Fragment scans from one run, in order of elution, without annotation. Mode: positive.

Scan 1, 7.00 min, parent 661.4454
Large (10-100%): [659.4205; 658.4810; 641.4366; 640.4422; 589.3561; 548.3309; 523.2835; 500.3948; 492.2848; 476.2712; 463.2618; 452.2758; 443.3322; 443.2603; 377.2128; 367.2290; 363.2696; 363.1867; 360.1765; 335.1952; 307.2190; 302.2145; 289.1896; 285.1567; 260.1575; 222.1088; 210.8301; 205.1131; 185.0593; 177.1191; 154.0830; 141.1104; 133.1039; 133.0808; 125.0946; 112.0899]

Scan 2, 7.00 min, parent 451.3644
Large (10-100%): [435.3650; 435.3367; 434.3376; 433.3315; 417.3362; 416.3230; 415.3227; 398.3160; 397.3046; 387.3247; 373.3138; 315.2726; 313.2983; 273.2569; 255.2411; 253.1232; 187.1124; 157.1002; 147.0654; 108.0886]
Small (0-10%): [381.3003; 362.2510; 359.1924; 233.1856; 233.0976; 212.1138; 191.1397; 155.0700; 143.0879; 137.0575; 129.0727; 128.0628; 119.0846; 111.0436; 109.0290; 107.0863]

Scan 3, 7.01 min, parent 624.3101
Large (10-100%): [622.0278; 369.1370; 222.1188; 221.1192; 164.0815; 163.0760; 145.0710; 105.0324]
Small (0-10%): [622.3714; 616.4073; 606.3342; 600.2356; 579.2629; 559.9514; 503.2941; 487.3703; 428.1783; 415.2470; 393.3645; 380.7117; 337.0923; 269.9319; 258.9243; 254.1509; 243.1135; 233.0763; 210.1234; 207.0653; 201.1517; 167.0658; 149.0265; 133.9862; 123.0682; 107.0822; 106.0335; 105.0694]

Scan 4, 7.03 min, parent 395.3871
Large (10-100%): [378.3314; 377.3272; 271.2611; 195.1230; 183.2102; 177.1115; 159.1195; 145.1027; 133.0860]
Small (0-10%): [393.3518; 379.3344; 301.2933; 290.2859; 289.2851; 287.2805; 284.2441; 275.2710; 241.1952; 228.1989; 201.1621; 199.1456; 196.1279; 193.1957; 187.1509; 177.1666; 173.1331; 157.1031; 147.1140; 137.0993; 131.0853; 129.0726; 127.1476; 125.1306; 113.1303; 107.0699; 105.0708]

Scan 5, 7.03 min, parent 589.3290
Large (10-100%): [586.3673; 569.3828; 549.3041; 509.4062; 509.3373; 484.2888; 481.3575; 472.4095; 470.3528; 469.3591; 468.3347; 401.9358; 399.2299; 377.7382; 374.6764; 353.2672; 338.1234; 310.2161; 309.2777; 301.1404; 301.0404; 298.2424; 287.1489; 285.7108; 249.1551; 221.0193; 199.0957; 195.0593; 191.1039; 171.1012; 153.0882; 146.0953; 142.9404; 128.0695; 125.0967; 113.0555]

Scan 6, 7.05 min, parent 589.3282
Large (10-100%): [587.4216; 582.3769; 579.4146; 578.9066; 538.2097; 510.4268; 509.4073; 487.3517; 485.3442; 470.3718; 469.3502; 440.2721; 424.2675; 421.3068; 397.2909; 394.2638; 387.3151; 337.1003; 329.7345; 327.7699; 310.1949; 295.6948; 273.1686; 243.1543; 221.1393; 214.1918; 205.0474; 199.1265; 188.1034; 161.1040; 142.9358; 133.0851; 131.0611; 129.0748; 125.0589; 107.0862]

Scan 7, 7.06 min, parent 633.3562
Large (10-100%): [631.3936; 630.9398; 627.5236; 595.3858; 554.4618; 553.3666; 547.8884; 529.3660; 520.2541; 514.3821; 513.3799; 469.3426; 465.3170; 413.8084; 349.1835; 343.2535; 338.1160; 333.2386; 331.7124; 315.2931; 293.2054; 265.1710; 265.0990; 261.1331; 244.1251; 243.1537; 239.0814; 237.0688; 227.1021; 197.0810; 177.0555; 175.1296; 157.1240; 142.9400; 107.0081; 102.0909]

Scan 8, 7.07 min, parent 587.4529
Large (10-100%): [585.4133; 585.3682; 584.9565; 582.4107; 581.3890; 580.9243; 580.7039; 579.4186; 578.9127; 557.9488; 556.8880; 549.6908; 509.4103; 454.2862; 438.1931; 427.3241; 426.2315; 411.3666; 361.7326; 337.0202; 334.1938; 332.2014; 311.2614; 285.2842; 271.2804; 254.1413; 229.1410; 177.1127; 149.1315; 146.0880; 133.0869; 129.0930; 125.1345; 124.0826]

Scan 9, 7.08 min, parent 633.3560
Large (10-100%): [631.4843; 631.4034; 630.4716; 629.0485; 554.3695; 553.5011; 553.3664; 529.3716; 515.3894; 514.3710; 513.3751; 425.3250; 349.8228; 337.1004; 331.1587; 321.7402; 309.2958; 309.1308; 270.9618; 270.7982; 265.1763; 265.1013; 244.0009; 243.1182; 239.0845; 236.2008; 221.0818; 218.1234; 217.1965; 199.1687; 195.0612; 177.0608; 153.1276; 150.1360; 142.9409; 102.0709]

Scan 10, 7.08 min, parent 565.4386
Large (10-100%): [563.3704; 559.8790; 557.3982; 556.8967; 556.2032; 537.8642; 523.3424; 488.3732; 487.3650; 484.4114; 482.4026; 476.2502; 444.3197; 441.2323; 434.3726; 428.0354; 427.2378; 383.2957; 372.2788; 342.1751; 328.2634; 275.2284; 255.2519; 254.1065; 253.1376; 249.1300; 221.1312; 208.2169; 197.0978; 177.1089; 174.0551; 165.0878; 134.0897; 124.0809; 112.0894; 107.0678]

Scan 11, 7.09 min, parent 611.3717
Large (10-100%): [533.3953; 532.3920; 531.3862]
Small (0-10%): [609.4915; 605.9284; 602.3172; 599.8751; 587.8404; 583.3804; 571.3468; 570.8574; 568.4042; 535.4416; 528.4381; 527.4371; 526.4385; 509.4001; 463.1388; 454.0320; 440.7689; 365.3262; 322.2040; 309.2840; 307.2676; 307.1631; 300.1580; 299.1943; 295.1979; 295.0647; 206.1622; 195.1377; 191.0764; 151.1022; 137.0877; 133.0809; 121.8339]

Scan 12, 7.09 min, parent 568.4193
Large (10-100%): [566.9141; 566.4205; 565.9100; 565.4109; 557.3994; 556.8916; 133.0878; 124.0826]
Small (0-10%): [565.8475; 559.8804; 559.3729; 558.8932; 557.7704; 539.5023; 488.3510; 487.3575; 471.3168; 461.2667; 459.7990; 453.3418; 443.3103; 437.2322; 421.2754; 410.1806; 399.3332; 366.1322; 329.3089; 308.1081; 303.1587; 297.2270; 289.1607; 274.1818; 265.1613; 232.1363; 177.1158; 174.1233]

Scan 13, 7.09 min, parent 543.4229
Large (10-100%): [538.0025; 537.8605; 537.3646; 535.8875; 535.3883; 534.8834; 525.3738; 523.3424; 523.2605; 500.8528; 500.4835; 499.8877; 493.3879; 438.7843; 428.2658; 377.2206; 351.0287; 336.3089; 295.6934; 285.2809; 283.2596; 262.2234; 254.1445; 220.1335; 177.1125; 155.1021; 134.0851; 133.0866; 124.0782; 102.0648]
Small (0-10%): [416.3076; 317.7054]

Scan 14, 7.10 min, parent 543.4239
Large (10-100%): [541.4625; 538.8631; 537.8605; 537.3654; 535.8868; 535.3892; 534.8836; 525.3783; 519.0192; 507.4965; 436.7733; 413.3031; 333.1951; 289.1252; 274.1818; 245.1412; 227.1270; 215.1445; 133.0848]
Small (0-10%): [541.4005; 536.3748; 535.2208; 510.2491; 416.2995; 377.2309; 345.2270; 337.2173; 299.1874; 285.2736; 265.1645; 221.1343; 177.1124; 113.0555; 102.0689]

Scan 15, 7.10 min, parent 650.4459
Large (10-100%): [575.4120; 572.4620; 571.4609; 570.4580; 554.4268; 553.4308; 338.1053; 337.1041; 309.2853; 133.0899]
Small (0-10%): [647.9221; 647.4581; 641.3901; 639.4078; 604.8978; 570.7386; 527.3479; 509.3693; 457.2404; 417.3671; 385.2483; 373.2193; 349.1947; 325.8221; 322.1159; 309.1862; 271.2695; 259.1482; 241.1459; 230.0810; 227.1111; 198.0032; 135.0445; 129.0772; 121.0255; 117.0689]

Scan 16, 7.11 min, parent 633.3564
Large (10-100%): [631.4211; 630.3730; 617.2466; 582.8773; 579.4255; 578.7509; 553.4340; 516.3029; 514.3829; 513.3768; 487.3257; 458.3271; 441.3159; 438.2056; 406.3362; 379.9517; 371.1404; 364.2098; 336.2870; 327.2088; 284.2609; 283.2621; 245.1855; 237.0755; 232.2120; 195.0599; 177.1107; 169.1072; 149.0175; 141.1136; 133.0867; 132.0988; 130.0888; 129.0455; 124.9923; 113.1358]

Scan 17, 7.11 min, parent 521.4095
Large (10-100%): [515.3505; 514.3824; 513.8762; 513.3726; 512.8704; 509.9977; 507.4864; 491.8259; 478.3133; 417.2469; 414.7618; 406.2503; 394.2995; 393.7904; 379.2041; 348.1960; 333.1900; 315.2896; 277.1064; 223.1585; 221.1358; 189.0536; 177.0938; 155.1095; 133.0877; 131.0680; 124.0782; 123.0395; 111.1169; 105.0318; 102.0668; 95.0861]

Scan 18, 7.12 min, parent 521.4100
Large (10-100%): [515.8519; 515.3505; 513.8774; 513.3754; 512.8697; 415.2618; 133.0864]
Small (0-10%): [516.3574; 513.4346; 490.3104; 478.2309; 475.5564; 475.3786; 472.8159; 472.3491; 471.3213; 470.3508; 417.2575; 415.8130; 414.7549; 399.1755; 377.2214; 340.2126; 285.2827; 282.8850; 210.1205; 190.1734; 177.1117; 177.0894; 134.0898; 127.1480; 124.0789; 121.1043; 115.0748]

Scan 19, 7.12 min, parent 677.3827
Large (10-100%): [666.4229; 663.4955; 632.4391; 598.4525; 597.4605; 577.4151; 572.4500; 558.4059; 557.4028; 553.3656; 533.8420; 513.3784; 481.9511; 469.3391; 451.3292; 415.2682; 371.2363; 365.1325; 337.1026; 331.1732; 327.0759; 287.1466; 265.1452; 251.0795; 243.1507; 239.0942; 210.1147; 205.1444; 193.0161; 179.1277; 177.1270; 177.1032; 146.0905; 117.1098; 113.0640; 112.0873]

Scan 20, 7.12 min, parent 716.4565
Large (10-100%): [620.4427; 619.4397; 601.4322]
Small (0-10%): [670.9780; 661.2083; 635.4023; 622.7517; 622.4377; 621.4397; 507.2358; 493.4102; 458.3848; 433.2795; 419.2434; 377.1943; 375.2078; 365.2389; 365.1353; 338.1089; 303.1899; 297.1791; 273.1722; 233.1674; 227.0483; 215.1533; 181.1236; 178.0935; 177.0897; 174.1627; 173.1541; 167.1069; 144.0742; 123.0483; 120.0869; 115.1089; 105.0328]

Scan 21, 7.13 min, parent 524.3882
Large (10-100%): [522.8837; 522.3829; 522.2178; 521.8857; 521.3836; 521.2105; 515.8473; 515.3500; 513.8710; 513.3683; 512.8699; 504.3489; 333.1869; 133.0875]
Small (0-10%): [522.8500; 521.3247; 517.4013; 514.8809; 514.3795; 489.3556; 487.3368; 475.8145; 428.7804; 418.2309; 416.2712; 414.7596; 395.2516; 331.1805; 330.2368; 327.7624; 298.1807; 166.0881; 143.0879; 131.0703]

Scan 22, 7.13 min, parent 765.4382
Large (10-100%): [762.5667; 762.4257; 731.2834; 686.4996; 685.5060; 666.3921; 665.4699; 664.4700; 663.4688; 647.4627; 646.4587; 645.4532; 614.2621; 601.4135; 594.4242; 521.3342; 507.4171; 486.2906; 469.3551; 448.3521; 421.2949; 417.3206; 354.1422; 337.2686; 337.1104; 330.2007; 328.0150; 311.2877; 265.0966; 249.0454; 170.0937; 168.1056; 155.1443; 142.9381; 125.0568; 116.0794]

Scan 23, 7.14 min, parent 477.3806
Large (10-100%): [471.8221; 471.3209; 470.3481; 469.3437; 468.8443; 429.3018; 333.1885; 133.0846]
Small (0-10%): [474.4016; 474.3171; 469.8495; 469.4559; 468.9380; 460.3378; 442.3213; 441.3182; 438.3888; 427.3262; 420.7981; 420.2807; 419.2164; 402.0554; 373.2137; 370.7357; 363.2202; 362.7230; 348.7090; 298.1875; 274.1687; 254.1414; 232.1363; 213.1115; 195.1460; 177.1118; 173.0598; 101.0590]

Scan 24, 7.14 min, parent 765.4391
Large (10-100%): [763.4993; 761.5701; 754.5791; 750.3839; 748.8284; 688.5445; 686.5111; 685.5168; 675.3624; 673.9268; 666.4806; 665.4710; 664.4655; 647.4617; 646.4548; 645.4529; 641.4153; 603.6500; 547.3441; 374.0994; 362.2244; 353.2485; 347.1543; 285.1868; 246.1983; 243.1166; 215.1270; 199.1210; 185.1188; 178.1179; 149.0442; 147.1160; 139.0758; 133.0832; 111.0771; 107.0534]

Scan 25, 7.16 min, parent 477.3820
Large (10-100%): [471.8228; 471.3248; 469.8488; 469.3467; 468.8451; 370.7368; 362.2213; 133.0863]
Small (0-10%): [472.3281; 471.8696; 470.8552; 470.3488; 431.7730; 431.2830; 429.3008; 377.2119; 375.1962; 374.2630; 373.2084; 372.2904; 371.8034; 349.7693; 308.2653; 276.1462; 243.1538; 177.1099; 164.8733; 141.1633]

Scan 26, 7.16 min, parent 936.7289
Large (10-100%): [934.6602; 933.5760; 932.0606; 920.6556; 920.5170; 919.6517; 841.5555; 840.5703; 839.5701; 716.3708; 528.3118; 458.3252; 452.2589; 438.7511; 385.1547; 311.2914; 310.1566; 283.1559; 272.1216; 263.2128; 259.1035; 257.1358; 228.2061; 227.2041; 189.0400]
Small (0-10%): [835.6194]

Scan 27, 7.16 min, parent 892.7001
Large (10-100%): [877.6229; 876.6558; 875.6231; 875.4838; 851.9141; 810.4868; 797.5848; 796.5459; 795.5451; 791.5851; 704.3899; 689.8077; 679.9429; 493.2379; 458.3348; 427.2136; 395.3702; 385.9785; 374.3610; 347.2470; 335.2160; 329.2940; 327.2053; 316.6786; 309.2749; 279.2452; 245.1358; 221.1022; 205.1473; 201.0164; 179.1117; 177.1142; 175.1264; 172.1378; 159.1217; 116.0772]

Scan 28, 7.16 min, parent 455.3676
Large (10-100%): [450.3136; 449.8081; 449.3098; 447.8279; 447.3319; 446.8348; 350.2246; 348.7254; 340.2067; 133.0864]
Small (0-10%): [453.3927; 453.3098; 448.3367; 446.9976; 438.8177; 438.3155; 435.2267; 418.3447; 409.2711; 384.3124; 352.3151; 346.7137; 327.3060; 318.2053; 305.7457; 286.2775; 259.2475; 241.1460; 221.1396; 177.1052; 166.0881; 111.1211]

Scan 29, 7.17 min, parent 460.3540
Large (10-100%): [458.8237; 458.3214; 457.8236; 457.3419; 450.8140; 450.3169; 449.8082; 449.3059; 439.2091; 421.1900; 377.2110; 351.7004; 351.2000; 330.2290; 329.6879; 309.1910; 308.7192; 308.2244; 254.1432; 239.1556; 221.1376; 210.1176; 208.1310; 205.0988; 199.1308; 199.0974; 188.1087; 177.1138; 172.0700; 166.0932]
Small (0-10%): [383.2588; 330.7339; 289.2015; 286.2085; 165.0878]

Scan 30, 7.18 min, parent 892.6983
Large (10-100%): [890.4603; 890.0628; 877.6390; 876.6295; 875.6237; 814.0285; 796.5502; 795.5394; 716.9406; 700.4277; 624.3009; 530.9292; 509.3292; 458.3259; 457.3261; 443.1976; 435.3887; 418.3445; 369.2051; 334.1977; 329.3037; 320.2017; 291.2082; 286.2826; 285.2911; 281.0923; 267.1920; 265.1599; 252.0508; 249.0800; 205.1502; 199.1660; 177.1135; 133.0858; 125.0968; 117.0923]

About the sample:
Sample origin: Homo sapiens
Instrument: maXis
Study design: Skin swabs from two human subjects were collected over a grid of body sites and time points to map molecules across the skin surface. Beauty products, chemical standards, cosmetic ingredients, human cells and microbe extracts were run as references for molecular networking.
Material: skin swab
Study: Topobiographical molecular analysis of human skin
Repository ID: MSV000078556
